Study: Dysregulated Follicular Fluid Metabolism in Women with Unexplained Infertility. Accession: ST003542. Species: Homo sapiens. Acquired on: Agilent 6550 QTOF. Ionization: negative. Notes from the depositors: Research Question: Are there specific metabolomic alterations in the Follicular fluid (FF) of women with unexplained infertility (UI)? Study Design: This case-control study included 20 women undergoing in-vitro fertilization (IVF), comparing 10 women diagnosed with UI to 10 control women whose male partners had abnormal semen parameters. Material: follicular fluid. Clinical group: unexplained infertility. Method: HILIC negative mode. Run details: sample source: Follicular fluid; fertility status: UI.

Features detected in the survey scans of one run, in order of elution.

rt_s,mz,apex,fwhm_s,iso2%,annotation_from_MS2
175,423.0608,3.2e3,321,-,
178,198.8076,4.7e3,305,-,
179,154.9275,2.8e3,120,-,
180,197.8078,2.0e5,362,-,
186,203.7984,1.8e3,245,-,
187,161.8458,1.7e3,129,-,
188,223.8376,1.3e3,72,-,
189,132.0294,1.1e4,11,-,
189,200.8044,2.3e3,301,-,
189,189.9876,1.5e3,11,-,
191,205.9526,1.4e3,12,-,
196,454.1276,2.0e3,15,-,
199,425.0799,8.4e3,12,11,
199,447.0615,1.8e3,10,-,
200,458.0913,1.1e3,13,-,
208,158.9794,1.2e3,12,-,
210,196.8105,3.7e3,290,-,
210,217.0825,1.5e3,11,-,
211,133.0092,1.4e3,20,-,
216,166.9237,1.3e3,40,-,
220,345.1413,1.5e3,13,-,
223,195.8109,1.7e5,366,-,
225,193.8147,9.1e3,328,-,
226,130.9657,1.1e3,25,-,
232,175.0424,3.0e3,62,-,
234,158.9778,1.2e3,42,-,
241,201.8013,1.9e4,363,-,
241,259.8152,1.3e3,28,-,
247,213.8883,2.1e3,45,-,
247,336.0656,1.3e3,129,-,
251,208.9542,1.5e3,34,-,
251,198.9234,1.5e3,27,-,
251,200.9211,1.3e3,30,-,
252,218.9820,2.8e3,29,-,
252,207.0401,2.7e3,174,-,
252,296.0864,2.0e3,16,-,
252,128.0340,1.6e3,16,-,
253,256.0926,1.2e3,15,-,
253,215.8845,1.1e3,14,-,
255,274.1038,9.5e3,15,-,
255,254.9771,2.1e3,20,-,
256,146.9813,5.6e3,23,-,
256,221.0103,2.7e3,17,-,
256,114.0229,1.1e3,17,-,
257,187.0417,1.3e5,16,1,
257,201.0373,2.2e4,16,-,
257,307.0342,9.6e3,13,6,
257,148.9787,2.0e3,24,-,
257,232.9750,1.5e3,12,-,
257,178.9198,1.3e3,22,-,
258,186.0450,2.9e4,16,-,
258,203.0131,3.8e3,15,-,
258,231.9664,2.4e3,14,-,
259,263.0076,4.8e3,19,-,
259,115.0202,2.8e3,29,-,
260,252.9793,4.9e3,20,-,
260,291.0565,1.5e3,12,-,
261,157.0082,2.0e3,23,-,
261,205.0164,1.3e3,23,-,
268,257.8193,1.1e3,8,-,
269,207.0381,2.4e3,37,-,
273,362.0445,1.8e3,268,-,
278,124.8907,1.6e3,27,-,
281,157.8622,3.7e3,55,-,
282,159.8594,2.8e3,55,-,
282,164.9265,1.9e3,106,-,
282,178.9778,1.9e3,36,-,
282,127.8694,1.7e3,30,-,
282,215.8854,1.2e3,28,-,
288,174.9553,5.8e3,290,-,
288,122.8934,3.3e3,56,-,
291,125.8726,1.9e3,41,-,
293,103.0393,6.2e3,15,-,
293,174.0398,3.4e3,145,-,
295,195.0505,3.2e3,16,-,
303,318.0545,3.7e3,288,-,
306,207.0401,2.4e3,99,-,
321,191.0549,1.1e3,19,-,
322,178.9774,1.4e3,17,-,
326,117.0547,4.2e3,16,-,
334,145.0493,1.4e3,23,-,
334,178.9770,1.2e3,25,-,
340,135.0289,2.3e3,35,-,
342,130.9658,1.2e3,21,-,
345,205.8389,1.3e3,94,-,
347,284.0667,1.9e3,89,-,
351,166.8325,1.5e3,59,-,
367,207.8360,1.2e3,83,-,
367,179.8404,1.1e3,159,-,
375,655.2768,1.5e3,51,-,
379,643.2419,6.8e3,60,-,
380,654.2736,5.2e3,53,-,
383,255.8213,1.0e4,163,-,
383,309.1701,2.1e3,66,-,
386,221.8417,9.2e3,151,-,
386,158.8458,2.7e3,283,-,
387,163.8397,1.3e3,219,-,
390,607.2655,1.5e4,53,9,C33H39N2O9-
391,645.2404,2.7e3,56,-,
391,644.2452,2.6e3,52,-,
